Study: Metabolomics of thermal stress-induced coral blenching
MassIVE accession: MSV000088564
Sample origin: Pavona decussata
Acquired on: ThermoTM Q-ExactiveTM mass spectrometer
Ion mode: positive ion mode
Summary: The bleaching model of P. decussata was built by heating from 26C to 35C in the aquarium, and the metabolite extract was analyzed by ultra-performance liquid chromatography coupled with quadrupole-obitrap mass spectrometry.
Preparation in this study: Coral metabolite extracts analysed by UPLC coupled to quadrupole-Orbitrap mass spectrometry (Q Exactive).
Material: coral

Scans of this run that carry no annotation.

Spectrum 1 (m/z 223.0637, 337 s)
(58.066,14);(93.039,8);(147.981,12);(149.023,100);(150.909,9);(165.054,19);(177.054,47);(178.122,11);(207.032,10);(208.957,9);
(223.064,70)

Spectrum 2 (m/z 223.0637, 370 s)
(50.032,7);(58.066,9);(86.097,15);(129.102,11);(149.023,100);(165.055,26);(177.054,46);(193.990,7);(207.032,12);(223.063,77)

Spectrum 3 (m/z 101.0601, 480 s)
(55.179,5);(64.822,14);(64.825,100);(97.628,18)

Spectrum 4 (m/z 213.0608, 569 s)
(55.935,9);(68.983,4);(69.070,4);(71.930,3);(72.938,4);(81.070,4);(86.097,3);(86.993,12);(88.076,3);(90.948,3);
(97.101,4);(105.004,100);(106.004,9);(108.959,3);(123.014,47);(124.015,4);(141.001,3);(165.971,6);(183.982,9);(185.066,4);
(199.006,4);(201.992,3);(203.078,6);(213.061,8)

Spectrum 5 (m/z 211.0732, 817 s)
(56.965,100);(64.883,10);(67.921,20);(183.069,15);(193.054,62)

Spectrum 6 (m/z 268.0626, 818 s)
(175.995,3);(182.089,3);(209.026,7);(222.035,7);(227.036,100);(228.039,6);(245.047,14)

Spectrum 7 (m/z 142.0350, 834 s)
(55.055,2);(55.935,4);(56.943,22);(64.914,8);(72.938,54);(81.070,2);(83.086,2);(84.960,11);(86.993,2);(90.948,32);
(95.086,3);(100.025,6);(102.971,3);(105.003,5);(108.959,10);(113.019,4);(113.964,100);(114.966,2);(118.035,3);(119.019,2);
(120.981,2);(123.014,2);(125.961,2);(128.019,11);(130.967,2);(131.974,72);(132.977,2);(136.953,3)

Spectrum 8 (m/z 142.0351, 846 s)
(55.055,2);(55.935,5);(56.943,22);(69.070,1);(72.938,53);(83.086,1);(84.960,11);(86.993,2);(90.948,34);(95.086,2);
(97.101,1);(100.025,5);(102.971,2);(105.003,6);(108.958,11);(113.019,4);(113.964,100);(114.965,2);(118.035,3);(118.943,2);
(120.981,2);(123.014,2);(124.953,2);(125.961,2);(128.019,11);(130.966,2);(131.974,71);(136.953,3)

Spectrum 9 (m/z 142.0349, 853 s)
(55.055,2);(55.935,4);(56.943,23);(72.938,51);(81.070,2);(83.086,2);(84.960,9);(86.993,2);(90.948,33);(95.086,2);
(97.102,1);(100.025,6);(102.970,3);(105.004,5);(108.959,10);(113.019,3);(113.964,100);(117.959,1);(118.035,3);(118.943,2);
(119.019,2);(120.981,1);(123.014,2);(124.953,1);(125.961,1);(128.019,11);(131.974,75);(136.953,3)

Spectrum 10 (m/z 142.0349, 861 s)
(55.055,1);(55.935,5);(56.943,23);(72.938,53);(74.953,1);(81.070,2);(83.086,2);(84.960,12);(86.993,2);(90.948,34);
(95.086,2);(97.101,1);(100.025,6);(102.970,3);(105.004,5);(106.943,1);(108.958,12);(113.019,5);(113.964,100);(118.035,3);
(118.943,2);(120.981,2);(123.014,2);(124.953,1);(125.961,2);(128.019,11);(131.974,75);(136.953,4)

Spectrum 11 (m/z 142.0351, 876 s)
(55.055,2);(55.935,5);(56.943,21);(67.008,2);(69.070,2);(72.938,49);(83.086,2);(84.960,12);(86.993,2);(90.948,32);
(95.086,1);(97.102,2);(100.025,6);(102.971,4);(105.003,6);(108.959,11);(113.019,4);(113.964,100);(114.966,1);(118.035,3);
(120.981,2);(123.014,2);(124.953,1);(125.961,2);(128.019,11);(131.974,67);(132.977,1);(136.953,3)

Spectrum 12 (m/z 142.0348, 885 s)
(55.055,2);(55.935,4);(56.943,21);(69.070,2);(72.938,51);(83.086,2);(84.960,12);(86.993,2);(90.948,35);(100.025,6);
(102.970,3);(105.003,5);(108.959,11);(113.019,4);(113.964,100);(114.966,2);(118.035,4);(118.943,2);(119.019,2);(120.981,2);
(123.014,2);(124.953,2);(125.961,2);(128.019,13);(130.966,2);(131.974,73);(132.976,2);(136.953,4)

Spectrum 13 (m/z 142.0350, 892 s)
(55.055,1);(55.935,4);(56.943,24);(69.070,2);(72.938,56);(74.953,2);(83.086,2);(84.960,11);(86.993,2);(90.948,34);
(95.086,1);(100.025,6);(102.971,3);(105.004,6);(108.959,10);(113.019,4);(113.964,100);(118.035,4);(118.943,2);(119.019,1);
(120.981,1);(123.014,2);(124.953,1);(125.961,2);(128.019,12);(131.974,76);(132.976,2);(136.953,4)

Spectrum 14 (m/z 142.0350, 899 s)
(55.935,4);(56.943,21);(72.938,52);(81.070,1);(83.086,2);(84.960,12);(86.993,1);(90.948,36);(95.086,1);(100.025,5);
(102.971,3);(105.004,6);(106.943,2);(108.958,10);(113.019,4);(113.964,100);(114.966,1);(118.035,3);(118.943,2);(120.981,1);
(123.014,2);(124.953,2);(125.961,2);(128.019,12);(130.966,2);(131.974,70);(132.975,2);(136.953,3)

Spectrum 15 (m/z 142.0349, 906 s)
(55.055,6);(55.935,5);(56.943,23);(69.070,2);(72.938,54);(74.953,2);(81.070,2);(83.086,5);(84.960,11);(86.993,2);
(90.948,33);(97.101,5);(100.025,6);(102.971,3);(105.004,7);(108.959,10);(113.019,5);(113.964,100);(114.966,2);(118.035,3);
(123.014,2);(125.096,2);(125.961,1);(127.035,1);(128.019,13);(130.967,2);(131.974,75);(136.953,3)

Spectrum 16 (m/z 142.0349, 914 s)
(55.935,4);(56.943,23);(72.938,57);(74.953,1);(81.070,1);(83.086,2);(84.960,11);(86.993,1);(90.948,35);(99.003,2);
(99.948,2);(100.025,8);(102.970,3);(105.003,7);(108.958,11);(113.019,4);(113.964,100);(118.035,5);(118.943,2);(119.019,1);
(123.014,2);(124.953,2);(125.961,2);(127.035,1);(128.019,13);(130.967,2);(131.974,75);(136.953,4)

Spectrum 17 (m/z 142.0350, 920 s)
(55.055,2);(55.935,4);(56.943,22);(69.070,2);(72.938,54);(74.953,2);(83.086,2);(84.960,14);(86.993,2);(90.948,33);
(95.086,2);(99.948,2);(100.025,7);(102.971,4);(105.004,6);(108.959,10);(113.019,5);(113.964,100);(114.967,2);(118.035,4);
(119.019,2);(123.014,3);(125.961,2);(127.035,2);(127.979,2);(128.019,14);(131.974,75);(136.953,4)

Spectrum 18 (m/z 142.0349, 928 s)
(55.935,4);(56.943,20);(72.938,52);(81.070,1);(83.086,2);(84.960,10);(86.993,1);(90.948,33);(97.969,1);(99.003,1);
(100.025,7);(102.971,3);(105.003,7);(106.943,1);(108.958,11);(113.019,5);(113.964,100);(114.965,1);(118.035,4);(118.942,1);
(119.019,2);(123.014,2);(125.961,2);(128.019,13);(130.966,1);(131.974,71);(132.976,1);(136.953,3)

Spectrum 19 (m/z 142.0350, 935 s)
(55.055,2);(55.935,4);(56.943,20);(72.938,54);(74.953,2);(83.086,2);(84.960,12);(86.993,2);(90.948,32);(95.086,2);
(100.025,6);(102.970,3);(105.003,6);(108.958,10);(113.019,5);(113.964,100);(118.035,4);(118.943,2);(119.019,2);(120.981,2);
(123.014,3);(124.953,2);(125.961,2);(127.034,2);(128.019,12);(130.966,2);(131.974,72);(136.953,4)

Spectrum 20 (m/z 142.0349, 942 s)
(55.055,1);(55.935,4);(56.943,21);(69.070,2);(72.938,54);(74.953,2);(83.086,2);(84.960,11);(86.993,2);(90.948,33);
(100.025,8);(102.970,3);(105.004,7);(108.959,10);(113.019,5);(113.964,100);(114.966,2);(118.035,3);(118.943,2);(120.981,2);
(123.014,3);(125.961,1);(127.034,2);(128.019,13);(130.966,2);(131.974,70);(132.976,2);(136.953,4)

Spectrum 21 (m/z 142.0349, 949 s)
(55.055,2);(55.935,4);(56.943,22);(69.070,1);(72.938,54);(84.960,12);(86.993,2);(90.948,35);(95.086,2);(99.948,2);
(100.025,7);(102.971,3);(105.003,7);(108.958,11);(113.019,4);(113.964,100);(114.966,2);(118.035,3);(118.943,2);(119.019,2);
(123.014,2);(124.953,2);(125.961,2);(127.035,2);(128.019,13);(130.966,2);(131.974,73);(136.953,3)

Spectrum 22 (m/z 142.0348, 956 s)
(55.935,3);(56.943,21);(72.938,50);(74.953,2);(81.070,1);(84.960,11);(86.993,2);(90.948,33);(100.025,8);(102.971,3);
(105.004,6);(106.943,1);(108.959,8);(113.019,5);(113.964,100);(114.965,1);(118.035,4);(119.019,2);(120.981,2);(123.014,3);
(124.953,2);(125.961,2);(127.035,1);(128.019,13);(130.966,2);(131.974,69);(132.976,2);(136.953,3)

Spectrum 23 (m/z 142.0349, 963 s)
(55.055,1);(55.935,5);(56.943,23);(69.070,2);(72.938,55);(84.960,14);(86.993,2);(90.948,35);(97.101,2);(99.948,1);
(100.025,7);(102.970,4);(105.004,7);(108.958,11);(113.019,4);(113.964,100);(114.966,1);(118.035,4);(119.019,1);(120.981,2);
(123.014,2);(125.961,2);(127.035,2);(128.019,14);(130.966,1);(131.974,77);(132.976,2);(136.953,3)

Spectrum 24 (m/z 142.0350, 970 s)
(55.935,5);(56.943,23);(72.938,54);(84.960,15);(86.993,2);(90.948,32);(100.025,7);(102.970,4);(105.003,8);(106.943,2);
(107.951,2);(108.959,11);(113.019,4);(113.964,100);(114.966,2);(117.959,2);(118.035,5);(118.943,2);(119.019,2);(120.981,2);
(123.014,2);(125.961,2);(127.034,2);(128.019,14);(130.966,2);(131.974,75);(132.976,2);(136.953,4)

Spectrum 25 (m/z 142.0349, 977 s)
(55.935,4);(56.943,22);(64.987,7);(72.938,54);(84.960,11);(86.993,2);(88.932,1);(90.948,33);(95.086,1);(100.025,7);
(102.970,3);(105.004,8);(108.959,10);(113.019,5);(113.964,100);(114.967,1);(118.035,5);(118.943,2);(119.019,2);(120.981,2);
(123.014,3);(125.961,2);(127.034,3);(128.019,16);(130.966,2);(131.974,74);(132.976,2);(136.953,4)

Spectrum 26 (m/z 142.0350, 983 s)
(55.055,1);(55.935,4);(56.943,21);(69.071,1);(72.938,50);(74.953,2);(83.086,2);(84.960,12);(86.993,3);(90.948,33);
(95.086,1);(100.025,8);(102.970,4);(105.004,7);(108.958,11);(113.019,4);(113.964,100);(118.035,4);(118.943,2);(119.019,1);
(120.981,2);(123.014,2);(124.953,2);(127.035,2);(128.019,15);(130.967,1);(131.974,72);(136.953,3)

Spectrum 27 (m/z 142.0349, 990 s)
(55.935,4);(56.943,20);(67.055,2);(69.070,1);(72.938,54);(84.960,15);(86.993,2);(90.948,33);(95.049,4);(95.086,2);
(100.025,7);(102.970,4);(105.003,8);(108.958,10);(113.019,4);(113.964,100);(114.966,2);(118.035,4);(119.019,2);(120.981,2);
(123.014,2);(124.953,2);(125.961,2);(127.035,2);(128.019,15);(130.967,2);(131.974,72);(136.953,4)

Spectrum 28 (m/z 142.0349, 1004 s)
(55.055,2);(55.935,4);(56.943,22);(69.070,2);(72.938,53);(74.953,1);(84.960,13);(86.993,2);(90.948,34);(100.025,7);
(102.971,4);(105.003,7);(106.943,2);(108.958,11);(113.019,6);(113.964,100);(118.035,5);(118.943,2);(119.019,2);(120.981,2);
(123.014,3);(125.961,2);(127.034,2);(127.979,2);(128.019,15);(130.966,2);(131.974,74);(136.954,3)

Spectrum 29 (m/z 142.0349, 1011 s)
(55.935,4);(56.943,22);(72.938,54);(84.960,11);(86.993,3);(90.948,33);(95.050,2);(95.086,2);(99.948,1);(100.025,8);
(102.971,4);(105.004,7);(108.959,10);(113.019,5);(113.964,100);(114.965,2);(118.035,4);(118.943,2);(119.019,2);(120.981,2);
(123.014,3);(125.961,2);(127.035,2);(128.019,14);(130.966,2);(131.974,72);(132.976,2);(136.953,3)

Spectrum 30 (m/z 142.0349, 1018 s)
(55.935,4);(56.943,22);(72.938,48);(74.953,1);(83.086,2);(84.960,10);(86.993,2);(90.948,34);(99.948,2);(100.025,7);
(102.971,3);(105.003,8);(106.943,1);(108.958,12);(113.019,5);(113.964,100);(114.965,2);(118.035,4);(118.943,2);(120.981,1);
(123.014,3);(124.953,2);(125.961,2);(127.034,3);(128.019,17);(131.974,71);(132.976,2);(136.953,3)
